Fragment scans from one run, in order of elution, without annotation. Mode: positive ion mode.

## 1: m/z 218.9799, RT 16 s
# m/z (Th)	rel_int %
80.9300	5
82.9267	97
85.0082	24
86.0114	8
90.0361	9
90.9570	70
98.8960	7
104.0842	9
104.9708	10
119.9801	7
120.0630	12
121.9900	6
136.0192	7
139.9773	9
144.0715	10
150.8987	10
150.9667	17
156.8405	9
158.9308	16
158.9882	8
159.0264	22
159.9288	7
160.0000	39
161.9874	10
162.0148	100
184.9397	9
194.9128	9
203.0061	24

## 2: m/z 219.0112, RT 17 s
# m/z (Th)	rel_int %
82.9394	77
85.0221	67
90.9702	60
104.0995	6
104.9864	12
132.9760	11
142.8858	7
150.9200	20
155.0031	20
159.0507	23
159.9548	9
160.0222	47
161.0117	30
162.0002	12
162.0393	100
177.0496	13
202.0408	14
203.0437	17
219.0130	19

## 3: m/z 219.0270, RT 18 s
# m/z (Th)	rel_int %
82.9456	9
84.0431	14
84.0837	12
85.0299	100
86.0313	14
90.9753	8
98.9193	12
102.0452	11
115.0830	13
127.0249	12
133.0460	13
133.1084	14
144.1005	7
159.0647	49
161.0194	17
161.0754	16
162.0165	7
162.0516	59
163.0539	8
172.0999	11
174.1100	16
175.0851	14
176.0997	9
177.0606	19
190.1224	10
203.0519	29
217.1033	7
219.0252	28

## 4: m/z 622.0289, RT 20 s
# m/z (Th)	rel_int %
80.9480	2
135.0036	3
140.9021	2
162.0496	2
164.9212	3
191.0399	3
203.0529	10
210.0494	4
227.9245	3
245.9371	3
246.9196	2
247.9334	2
258.8163	3
267.9391	3
269.9388	3
287.9479	3
289.9447	2
290.9322	2
329.9542	2
351.9601	2
393.9723	4
413.9773	2
455.9902	2
475.9934	2
477.9851	2
540.0053	9
541.0096	2
622.0302	100

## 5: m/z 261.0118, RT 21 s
# m/z (Th)	rel_int %
80.9482	93
82.9449	17
86.0957	3
104.9936	3
132.1048	4
135.0029	15
143.0310	7
203.0527	100

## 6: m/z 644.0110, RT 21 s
# m/z (Th)	rel_int %
80.9482	2
135.0040	6
155.0871	2
162.0480	3
164.9220	8
176.0645	15
177.0596	2
191.0400	3
194.9645	2
196.8649	3
198.8649	3
203.0531	17
224.9382	2
226.0451	4
231.9743	2
233.0507	2
234.9852	3
254.8209	2
256.8165	2
276.9290	2
289.9308	2
304.9766	3
310.8907	2
456.0045	2
504.8578	2
509.8658	2
525.8699	2
644.0101	100

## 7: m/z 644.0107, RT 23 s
# m/z (Th)	rel_int %
135.0034	3
144.9875	1
150.9772	1
153.0110	1
154.0842	1
162.0565	1
164.9190	4
172.9871	1
174.0130	1
176.0686	3
180.8912	2
203.0542	11
210.0496	2
222.8768	2
226.0443	2
226.8950	1
252.9165	1
256.8325	1
280.8551	1
286.0195	1
288.9389	1
306.9879	1
350.9033	1
401.0258	1
409.9000	1
447.0147	1
494.0197	1
644.0117	100

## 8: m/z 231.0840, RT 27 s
# m/z (Th)	rel_int %
82.9479	7
84.9636	7
85.0274	7
86.0972	7
97.9688	7
119.0755	7
122.0277	6
129.0750	12
132.1027	7
135.0038	8
142.0843	14
143.0173	7
143.0875	7
144.9549	7
153.0583	7
162.9722	9
163.0220	12
173.0339	9
174.9975	6
175.0372	7
181.0393	8
187.9209	9
191.0153	11
207.0150	9
212.0136	9
212.1405	7
229.1527	7
231.0816	100

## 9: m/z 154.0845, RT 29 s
# m/z (Th)	rel_int %
83.0624	5
95.0834	4
107.0508	6
125.0612	5
136.0383	6
136.1767	2
147.0336	6
154.0855	100

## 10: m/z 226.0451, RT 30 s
# m/z (Th)	rel_int %
82.9447	7
96.0445	6
98.9614	9
110.0705	5
113.0960	6
116.9927	8
120.0819	19
124.0143	5
129.0530	7
132.9712	6
135.0027	6
142.0841	7
153.0939	9
157.8820	5
166.0876	15
184.9179	8
202.0580	7
206.9707	8
226.0451	100

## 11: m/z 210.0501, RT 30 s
# m/z (Th)	rel_int %
80.9494	29
82.9472	15
84.9612	7
86.0980	24
87.1025	17
94.0641	8
117.0587	6
118.0625	11
120.0415	17
122.0556	6
128.9992	7
132.1002	53
133.0611	6
133.1088	7
137.0809	8
149.0182	7
150.0190	9
152.0308	6
154.0461	6
156.0453	8
163.0309	29
163.0869	9
166.0842	6
174.0061	9
181.0394	9
191.0717	8
192.0670	11
210.0497	100

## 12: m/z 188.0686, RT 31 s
# m/z (Th)	rel_int %
82.9452	9
83.0199	12
84.0428	13
84.9593	6
86.9975	9
91.9445	5
97.9690	10
113.9647	10
116.0718	8
116.9264	11
118.0454	4
118.0655	11
125.9840	15
130.0531	9
131.0889	6
132.0009	15
141.9560	12
142.1215	27
146.0593	36
148.9768	13
163.9688	13
166.9889	14
176.0300	12
177.9818	7
188.0690	100

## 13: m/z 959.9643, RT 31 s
# m/z (Th)	rel_int %
114.0653	19
147.1145	19
149.0175	14
203.0525	100
226.0472	44
227.0416	15
267.0456	20
305.2499	14
350.0266	16
350.8923	34
399.8557	18
422.9769	18
430.8405	15
449.0131	14
493.8743	19
493.9911	16
498.7035	18
517.1204	17
540.9096	16
542.8128	14
615.0695	17
636.7463	16
683.1681	16
725.5185	16
734.2398	18
798.6480	15
948.5262	15
959.9724	31

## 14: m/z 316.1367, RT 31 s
# m/z (Th)	rel_int %
80.9474	88
86.0972	38
98.9468	15
115.0437	15
129.9814	16
132.1059	44
133.1049	23
138.9033	33
141.0565	15
143.0305	35
144.0346	16
149.0209	23
151.0162	13
164.9198	17
177.0631	18
191.0424	13
196.0576	14
196.0966	51
199.0829	36
203.0494	23
209.0408	16
218.0981	14
256.0478	29
256.9839	14
258.9169	16
283.1238	13
295.9913	15
316.1393	100

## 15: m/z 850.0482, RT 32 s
# m/z (Th)	rel_int %
138.9040	13
149.0132	11
151.0458	12
164.9579	13
176.0638	18
192.0452	21
203.0536	52
206.0422	12
210.0496	13
226.0447	18
227.0297	11
230.8839	12
231.0822	47
250.9095	17
256.8131	15
256.9737	19
265.9045	13
316.9265	13
351.8964	11
367.1458	12
392.8845	12
448.0733	16
503.9467	12
594.8995	12
644.0114	13
808.0046	100
808.9974	19
850.0495	13

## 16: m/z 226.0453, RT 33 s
# m/z (Th)	rel_int %
86.0952	14
114.0653	15
114.9679	8
116.9705	7
120.0836	7
123.0037	7
124.0420	9
125.9887	6
129.0560	6
131.0507	7
132.1018	6
135.0003	7
138.0318	9
165.0174	8
166.0876	18
166.9535	3
167.0270	7
168.0521	6
185.0469	9
186.0197	4
199.9045	5
206.9262	10
208.0510	9
226.0461	100

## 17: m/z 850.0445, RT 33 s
# m/z (Th)	rel_int %
82.9449	5
96.9236	7
191.0766	5
198.8610	8
203.0492	8
212.9133	5
225.0884	5
226.0472	6
227.9256	9
228.0777	5
231.0904	15
233.9207	8
236.9650	5
259.9963	5
266.9349	5
299.8945	5
340.0038	5
372.7350	6
433.9353	6
471.8576	5
634.8965	5
636.9694	5
644.0014	5
653.9699	5
745.0328	5
807.9321	6
808.0028	100
809.0115	22

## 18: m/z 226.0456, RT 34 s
# m/z (Th)	rel_int %
83.0882	11
86.0979	9
97.0624	6
113.9615	8
129.0562	7
130.0533	9
132.9760	10
145.0487	8
163.0611	5
165.0894	8
166.0876	12
167.0638	7
169.0849	9
182.9780	7
185.0195	8
185.0495	8
188.9389	7
198.0009	8
207.0545	6
210.0532	4
226.0463	100

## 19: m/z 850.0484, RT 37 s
# m/z (Th)	rel_int %
175.9888	37
176.0637	42
203.0538	52
204.0596	23
226.0482	48
231.0731	14
236.9587	34
248.9235	16
249.1182	14
259.9449	11
267.0450	12
292.1396	11
336.9402	12
371.8958	13
379.9977	14
397.0005	11
412.9517	13
413.1243	12
426.9411	11
462.7875	15
471.9389	13
562.7590	13
563.9488	15
659.9150	13
671.0223	12
675.9697	21
807.9965	100
808.9962	41

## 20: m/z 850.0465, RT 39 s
# m/z (Th)	rel_int %
80.9490	4
138.8947	5
154.0853	8
156.9489	6
187.0524	5
203.0507	16
210.0462	11
221.0681	7
225.9310	6
226.0214	6
231.0844	6
246.9218	12
252.8142	5
267.0581	6
281.0595	4
315.1370	5
317.9289	7
353.1483	5
484.0490	5
566.0797	4
602.0736	5
644.0104	15
675.9856	10
808.0023	100
808.9542	7
809.0328	7
810.0642	5
850.0526	17

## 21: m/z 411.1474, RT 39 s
# m/z (Th)	rel_int %
86.0984	7
132.1035	19
142.9378	13
158.9784	9
174.9464	9
176.0630	21
182.0660	12
186.9699	8
188.0699	11
194.9546	8
201.0588	10
202.9251	8
202.9971	10
203.0265	8
203.0528	50
209.1232	16
226.0450	8
228.8129	7
231.0827	100
250.0701	9
251.0170	7
257.8884	10
280.1411	10
305.2499	10
309.0220	11
319.1998	10
339.2159	11
343.1293	11

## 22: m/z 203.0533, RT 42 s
# m/z (Th)	rel_int %
85.0309	3
118.0638	10
125.9844	3
132.0751	4
133.0527	3
141.9603	9
144.0820	12
146.0602	42
159.9685	12
174.0087	3
176.9876	12
178.9928	4
180.0397	3
188.0341	6
188.0700	100
203.0529	96

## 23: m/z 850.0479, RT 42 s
# m/z (Th)	rel_int %
191.0365	4
207.9207	5
210.0533	11
226.0464	4
227.9258	6
228.9011	4
265.0295	4
293.0815	4
310.9091	4
337.9199	4
343.9299	4
383.9903	4
389.9090	4
462.9943	4
467.9896	4
539.0551	5
542.9340	4
544.8478	4
563.9583	4
566.0306	4
569.8578	4
631.7233	4
635.9677	5
675.9787	8
677.0127	4
697.9551	4
808.0009	100
809.0211	13

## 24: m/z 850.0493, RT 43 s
# m/z (Th)	rel_int %
80.9459	14
149.9543	8
171.9974	11
186.9604	12
187.9469	8
203.0450	12
234.8407	8
236.9624	8
246.9212	8
248.9182	8
253.0536	8
254.9729	8
275.9436	8
319.9326	7
320.9154	15
329.9802	8
449.0501	7
463.0452	9
543.9457	9
579.8969	9
581.7798	8
583.9564	10
625.6952	8
675.9720	7
807.8927	7
808.0009	100
809.0071	26
850.0383	18

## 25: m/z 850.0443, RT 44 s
# m/z (Th)	rel_int %
175.9883	6
200.0412	6
203.0549	6
210.0489	13
212.9149	7
233.0546	7
236.9629	7
248.9140	6
250.9062	6
267.9609	7
297.9377	9
328.9760	7
424.7304	6
487.9072	7
497.8474	6
560.0811	7
606.7812	6
614.5432	8
630.3992	6
643.9472	7
675.9874	17
693.9326	7
699.0757	6
807.7813	6
807.9996	100
809.0089	30
810.0257	8
850.0410	17

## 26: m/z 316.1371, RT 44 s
# m/z (Th)	rel_int %
97.0984	17
120.0743	14
123.0813	15
135.0076	12
143.0266	20
144.0364	19
160.9929	8
178.9157	15
178.9409	9
178.9668	5
180.9040	15
196.0492	13
199.0804	8
201.0667	23
211.0266	15
224.0675	13
224.9673	10
229.0044	15
236.1212	12
250.1458	5
257.2456	13
259.1730	17
260.9445	10
275.2643	14
296.1081	7
298.1305	7
314.1104	12
316.1387	100

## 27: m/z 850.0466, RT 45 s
# m/z (Th)	rel_int %
157.0464	5
201.1090	5
203.0553	5
226.0367	8
228.9208	5
234.9648	6
244.9255	9
248.9132	10
255.9217	5
257.9491	5
279.9485	6
299.9258	8
341.9571	5
411.9478	6
451.9590	8
499.0416	5
504.8117	5
536.8272	6
544.0055	5
563.9563	7
575.9907	7
618.8259	5
627.9868	5
656.0001	8
706.8424	5
808.0063	100
809.0034	15
850.0517	20

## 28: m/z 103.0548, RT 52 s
# m/z (Th)	rel_int %
77.0375	7
84.0826	11
84.9602	22
86.0628	4
103.0538	100

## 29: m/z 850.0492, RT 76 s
# m/z (Th)	rel_int %
151.0058	7
155.9753	8
167.9277	10
175.9897	7
195.0999	7
210.0445	7
229.9798	7
230.9258	11
232.9209	7
236.9726	14
249.0545	9
319.9385	11
322.7909	7
342.9363	7
359.0051	7
391.9636	7
434.9595	7
456.0933	9
488.4640	7
500.9999	7
543.9306	8
588.5688	8
589.4896	7
602.9969	8
612.0015	7
808.0036	100
808.2712	7
809.0095	29

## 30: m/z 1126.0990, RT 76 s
# m/z (Th)	rel_int %
117.0571	5
118.0659	10
146.0600	18
188.0715	94
189.0744	11
203.0464	16
205.0968	100
205.1388	4
206.0959	14
211.0990	3
213.1159	4
249.0602	7
294.1153	4
356.9268	4
401.4637	3
438.0294	3
499.7476	3
571.9864	3
677.9636	5
769.8108	5
789.9807	5
862.9453	5
899.7230	5
922.0118	48
922.1041	5
922.9990	4
943.9785	8
958.8184	3

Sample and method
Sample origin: Homo sapiens
Instrument: maXis 4G
Preparation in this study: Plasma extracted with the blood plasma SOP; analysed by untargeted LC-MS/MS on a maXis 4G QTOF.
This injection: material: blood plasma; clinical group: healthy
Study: Nobel twin study blood plasma
